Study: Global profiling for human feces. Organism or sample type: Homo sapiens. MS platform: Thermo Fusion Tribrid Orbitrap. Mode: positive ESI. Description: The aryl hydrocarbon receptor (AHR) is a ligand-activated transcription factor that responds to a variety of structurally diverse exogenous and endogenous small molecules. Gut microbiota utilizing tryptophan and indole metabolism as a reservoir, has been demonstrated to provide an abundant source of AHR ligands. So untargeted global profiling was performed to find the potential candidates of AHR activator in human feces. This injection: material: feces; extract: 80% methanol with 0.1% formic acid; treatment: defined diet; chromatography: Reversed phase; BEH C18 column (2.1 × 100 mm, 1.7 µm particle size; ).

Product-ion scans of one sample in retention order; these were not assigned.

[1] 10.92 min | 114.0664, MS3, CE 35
53.730=91;
100.521=100

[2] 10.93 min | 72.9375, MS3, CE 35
72.937=100

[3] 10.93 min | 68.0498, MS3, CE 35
51.399=84;
52.786=88;
53.790=81;
54.416=82;
55.850=77;
57.196=79;
57.333=100;
58.975=92;
59.007=81

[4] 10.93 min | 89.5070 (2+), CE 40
55.935=16;
61.321=7;
72.044=16;
72.081=17;
72.464=7;
72.937=100;
77.999=9;
82.636=9;
87.004=10;
99.948=10;
110.978=10;
113.964=91;
153.538=9;
165.286=7;
178.285=18

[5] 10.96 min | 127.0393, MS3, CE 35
53.039=9;
78.295=8;
78.570=7;
100.310=8;
127.039=100

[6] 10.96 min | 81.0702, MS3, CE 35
52.425=39;
53.039=100;
53.651=35;
56.534=33;
60.680=41;
60.726=37;
62.851=38;
63.290=35;
64.998=34;
65.880=34;
70.463=34;
70.641=36;
71.450=37;
71.965=39;
74.246=37;
76.925=39;
77.822=33;
79.055=44

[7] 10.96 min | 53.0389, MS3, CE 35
51.023=100

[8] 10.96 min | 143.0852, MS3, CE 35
128.063=100

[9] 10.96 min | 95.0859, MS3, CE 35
50.201=84;
52.610=88;
52.841=90;
53.201=93;
54.225=86;
54.251=83;
55.055=81;
56.421=77;
60.572=93;
61.348=86;
62.018=67;
66.710=89;
67.398=82;
77.530=82;
79.430=82;
83.523=100;
88.543=86;
92.574=89

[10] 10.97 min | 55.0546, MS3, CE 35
50.726=83;
50.826=100

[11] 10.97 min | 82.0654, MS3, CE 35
52.137=34;
53.914=37;
55.054=100;
55.477=34;
56.154=37;
61.481=36;
62.316=33;
65.108=41;
69.889=34;
72.908=36;
74.402=32;
74.498=34;
75.077=34;
79.123=35;
79.653=34

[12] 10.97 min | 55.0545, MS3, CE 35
52.411=99;
52.976=100

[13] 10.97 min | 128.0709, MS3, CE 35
57.991=87;
59.621=82;
72.203=78;
77.650=81;
79.763=100;
121.941=83

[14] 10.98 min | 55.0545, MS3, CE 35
50.174=88;
52.590=100

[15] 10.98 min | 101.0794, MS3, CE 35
55.738=100;
71.414=96

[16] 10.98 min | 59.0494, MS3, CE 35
51.984=67;
52.616=100;
54.021=64;
56.202=81

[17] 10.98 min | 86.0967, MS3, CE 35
51.521=97;
59.905=80;
62.888=100

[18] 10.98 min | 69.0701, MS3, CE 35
50.742=82;
51.074=74;
51.243=77;
51.608=71;
51.961=91;
53.054=70;
56.490=67;
57.330=72;
57.355=81;
58.099=80;
58.597=89;
59.215=82;
60.731=82;
61.284=84;
61.949=100;
63.124=83

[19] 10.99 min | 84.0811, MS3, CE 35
51.228=72;
53.837=71;
54.014=87;
54.439=100;
54.941=76;
55.157=92;
56.862=72;
60.107=74;
61.090=78;
65.485=77;
66.112=86;
69.165=91;
79.227=80;
82.180=85

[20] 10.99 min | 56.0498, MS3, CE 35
50.123=86;
52.558=100

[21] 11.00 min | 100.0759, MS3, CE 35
56.050=43;
62.392=10;
82.066=10;
100.076=100

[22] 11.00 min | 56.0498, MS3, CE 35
50.256=29;
52.141=37;
56.050=100

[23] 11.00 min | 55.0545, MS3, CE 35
51.863=100;
53.359=94;
55.056=93

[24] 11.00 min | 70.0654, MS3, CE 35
50.411=6;
50.432=6;
52.337=6;
52.729=6;
53.771=6;
56.253=6;
58.163=6;
59.249=7;
59.938=7;
66.592=7;
67.690=7;
70.065=100

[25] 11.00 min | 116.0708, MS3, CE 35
63.939=89;
88.225=100

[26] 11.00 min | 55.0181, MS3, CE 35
53.725=100;
54.986=88

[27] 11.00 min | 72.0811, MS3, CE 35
72.081=100

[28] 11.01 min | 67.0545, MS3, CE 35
51.760=87;
54.213=85;
54.925=89;
55.377=95;
56.972=82;
57.557=82;
58.569=84;
59.549=91;
62.111=86;
63.050=89;
64.861=100

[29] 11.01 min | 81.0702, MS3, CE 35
51.836=86;
58.761=80;
66.199=100;
66.471=80;
69.053=76;
69.078=87;
69.651=73;
72.218=86;
73.077=76;
74.686=83;
74.935=86;
77.201=87

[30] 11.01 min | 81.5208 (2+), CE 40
53.039=9;
56.965=100;
58.505=50;
67.510=23;
70.013=4;
79.018=5;
79.055=10;
121.135=3
